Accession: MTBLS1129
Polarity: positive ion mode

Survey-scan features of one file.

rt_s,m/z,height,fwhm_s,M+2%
447,261.130,6.0e3,11,-
447,794.593,5.0e3,6,-
447,131.085,4.4e3,3,-
447,452.171,4.1e3,4,-
447,161.132,4.0e3,3,-
447,536.414,3.9e3,4,-
447,582.368,3.9e3,25,-
448,329.577,3.1e4,3,-
448,778.531,3.0e4,4,-
448,293.227,2.4e4,3,-
448,518.360,2.1e4,3,-
448,754.534,1.7e4,4,-
448,383.166,1.6e4,3,-
448,753.522,9.6e3,6,-
448,435.181,9.0e3,5,-
448,259.170,8.4e3,3,-
448,735.388,8.1e3,3,51
448,215.179,8.0e3,2,-
448,115.053,7.2e3,3,-
448,389.175,6.9e3,3,-
448,128.062,6.4e3,3,-
448,245.151,5.9e3,2,-
448,782.851,5.4e3,4,-
448,273.183,5.2e3,3,-
448,287.201,4.7e3,3,-
448,175.148,4.6e3,3,-
448,723.431,4.5e3,2,-
448,382.164,4.3e3,4,-
448,700.489,4.2e3,3,-
448,855.566,3.9e3,6,-
448,467.117,3.8e3,3,-
448,201.162,3.7e3,2,-
448,493.318,2.1e4,2,-
448,269.227,7.2e3,3,-
448,273.186,5.3e3,3,-
448,233.152,4.4e3,3,-
448,314.274,3.7e3,7,-
448,480.345,2.6e4,4,-
448,762.602,8.3e3,3,-
448,669.413,6.1e3,4,-
